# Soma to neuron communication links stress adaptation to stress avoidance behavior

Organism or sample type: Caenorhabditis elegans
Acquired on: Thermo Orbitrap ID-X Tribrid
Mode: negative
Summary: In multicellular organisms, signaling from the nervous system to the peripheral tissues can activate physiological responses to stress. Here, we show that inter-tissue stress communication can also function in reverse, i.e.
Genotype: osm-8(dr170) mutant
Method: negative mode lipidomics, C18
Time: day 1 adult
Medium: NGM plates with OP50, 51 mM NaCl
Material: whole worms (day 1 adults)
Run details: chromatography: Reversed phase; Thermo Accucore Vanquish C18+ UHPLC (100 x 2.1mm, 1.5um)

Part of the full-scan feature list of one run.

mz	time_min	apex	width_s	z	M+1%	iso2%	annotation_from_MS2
714.508	11.54	1.7e6	9	1	46	11	PE 34:2, C39H74NO8P [M-H]-
727.511	11.56	3.3e5	12	-	-	-
816.575	11.59	5.7e6	9	1	50	14	PC 34:2, C42H80NO8P [M+CH3COO]-
898.578	11.61	3.5e5	12	1	61	17
738.508	11.64	7.0e5	9	1	53	13	PE 36:4, C41H74NO8P [M-H]-
764.523	11.72	1.1e6	9	1	51	14	PE 38:5, C43H76NO8P [M-H]-
657.567	11.77	1.9e6	8	1	45	10
776.523	11.77	1.1e6	9	1	46	14	PE 39:6, C44H76NO8P [M-H]-
854.591	11.77	1.1e6	9	1	54	14	PC 37:4, C45H82NO8P [M+CH3COO]-
671.547	11.82	1.9e6	8	1	44	12
811.619	11.84	1.5e7	11	1	46	12
893.623	11.84	4.0e5	15	1	48	16
810.613	11.87	8.6e5	11	-	-	-
866.591	11.87	6.0e5	11	1	57	-	PC 38:5, C46H82NO8P [M+CH3COO]-
752.523	11.89	6.5e5	12	1	44	18	PE 37:4, C42H76NO8P [M-H]-
800.544	11.89	3.3e5	21	1	46	-	C43H79NO10P-
721.504	11.92	4.0e5	12	1	51	19
353.342	11.97	8.7e5	11	1	24	-
788.544	11.97	4.5e5	9	1	43	-
714.508	11.99	2.0e6	8	1	46	11	PE 34:2, C39H74NO8P [M-H]-
726.507	11.99	3.1e5	9	1	47	-
273.134	12.02	4.8e5	985	1	16	-	C13H21O6-
676.492	12.02	4.5e5	9	1	46	-	PE 31:0, C36H72NO8P [M-H]-
868.606	12.04	2.2e6	12	1	49	16	PC 38:4, C46H84NO8P [M+CH3COO]-
740.523	12.07	3.8e6	11	1	45	12	PE 36:3, C41H76NO8P [M-H]-
880.606	12.07	1.5e6	11	1	62	19	PC 39:5, C47H84NO8P [M+CH3COO]-
702.508	12.12	1.0e6	12	1	41	11
582.510	12.15	5.6e5	8	1	38	-	C35H68NO5-
804.575	12.27	7.0e5	9	1	49	16
714.508	12.32	3.0e6	9	1	41	11
784.549	12.35	5.5e5	9	1	46	16
830.591	12.37	9.9e6	12	1	51	15	PC 35:2, C43H82NO8P [M+CH3COO]-
671.547	12.43	1.1e6	9	1	47	12
912.594	12.43	5.3e5	15	1	49	14
787.549	12.43	4.8e5	11	1	54	17	PG 37:2, C43H81O10P [M-H]-
752.523	12.50	1.1e6	9	1	44	25	PE 37:4, C42H76NO8P [M-H]-
790.538	12.53	3.3e5	9	1	46	-
313.078	12.53	3.0e5	11	-	-	-
697.505	12.55	3.9e5	14	1	47	10
764.523	12.58	7.9e6	11	1	47	13
863.564	12.58	2.9e5	11	1	50	-	PI 36:1, C45H85O13P [M-H]-
709.551	12.60	8.0e5	9	1	44	11
846.526	12.60	4.5e5	11	1	52	-
817.640	12.63	8.0e5	8	1	51	15
818.591	12.68	4.3e5	12	1	48	14
740.523	12.70	6.4e5	11	1	50	12	PE 36:3, C41H76NO8P [M-H]-
880.606	12.73	1.5e6	9	1	53	17	PC 39:5, C47H84NO8P [M+CH3COO]-
766.539	12.75	1.1e6	11	1	51	15
702.507	12.75	4.6e5	18	1	48	-	PE 33:1, C38H74NO8P [M-H]-
778.539	12.81	5.3e5	11	1	49	18	PE 39:5, C44H78NO8P [M-H]-
814.560	12.83	7.9e5	9	1	52	13
788.544	12.86	4.5e5	11	1	43	13
728.524	12.88	2.4e6	9	1	44	10	PE 35:2, C40H76NO8P [M-H]-
690.508	12.88	4.6e5	11	1	39	-	PE 32:0, C37H74NO8P [M-H]-
687.578	12.91	1.4e6	9	1	42	11
756.554	12.91	4.3e5	12	1	46	12	C42H80NO8P [M-H]-
367.358	12.93	3.3e5	9	1	23	-
752.523	12.96	3.3e5	9	1	50	-	PE 37:4, C42H76NO8P [M-H]-
759.554	12.98	2.8e5	9	1	60	-
784.549	13.01	5.9e5	11	1	47	-
702.508	13.06	3.1e6	9	1	42	12	PE 33:1, C38H74NO8P [M-H]-
856.606	13.06	2.8e6	11	1	55	16	PC 37:3, C45H84NO8P [M+CH3COO]-
596.526	13.08	3.6e5	9	1	36	-	C34H67NO3 [M+CH3COO]-
818.591	13.11	1.6e6	14	1	47	15
772.549	13.11	3.6e5	11	1	42	-
728.523	13.13	5.3e6	9	1	43	11
723.520	13.13	3.3e5	17	-	-	-
775.549	13.16	3.5e6	9	1	50	13	PG 36:1, C42H81O10P [M-H]-
844.606	13.19	8.1e6	12	1	51	15	PC 36:2, C44H84NO8P [M+CH3COO]-
926.609	13.26	3.7e5	15	1	59	18
740.523	13.31	9.8e5	11	1	48	14	PE 36:3, C41H76NO8P [M-H]-
367.358	13.41	1.4e6	9	1	25	-
716.523	13.44	5.3e5	11	1	44	10	PE 34:1, C39H76NO8P [M-H]-
786.565	13.46	8.1e5	9	1	42	14
778.539	13.46	5.9e5	11	1	50	14	PE 39:5, C44H78NO8P [M-H]-
495.478	13.52	3.4e5	9	1	43	-
754.539	13.59	6.8e5	11	-	-	-	PE 37:3, C42H78NO8P [M-H]-
766.539	13.62	1.3e6	9	1	48	15
802.560	13.62	6.1e5	11	1	44	12
776.580	13.64	4.5e5	9	1	59	17
870.622	13.67	7.8e5	11	1	47	15	PC 38:3, C46H86NO8P [M+CH3COO]-
726.544	13.74	3.8e5	9	1	48	-	C41H78NO7P [M-H]-
882.622	13.77	1.6e6	11	1	57	19	PC 39:4, C47H86NO8P [M+CH3COO]-
685.505	13.77	4.4e5	12	1	51	12
748.528	13.79	4.8e6	8	1	47	12	C43H75NO7P-
830.531	13.79	3.2e5	9	1	47	16
754.539	13.82	1.4e6	9	1	51	10	PE 37:3, C42H78NO8P [M-H]-
770.570	13.87	4.7e5	9	1	48	-	C43H82NO8P [M-H]-
716.523	13.90	5.0e6	14	1	44	11
778.539	13.90	4.8e5	9	1	46	-	PE 39:5, C44H78NO8P [M-H]-
742.539	13.92	1.2e7	9	1	48	11
773.570	13.92	2.9e5	9	-	-	-
824.542	13.95	4.7e5	12	1	51	13
389.181	13.95	3.1e5	948	-	-	-	C18H29O9-
832.607	13.97	1.4e6	11	1	52	17
772.549	13.97	4.1e5	9	1	38	-
301.166	14.07	3.8e6	14	1	12	6
361.187	14.07	6.8e5	15	-	-	-	C17H29O8-
727.410	14.07	2.9e5	14	1	64	-
302.165	14.07	2.9e5	14	1	23	15
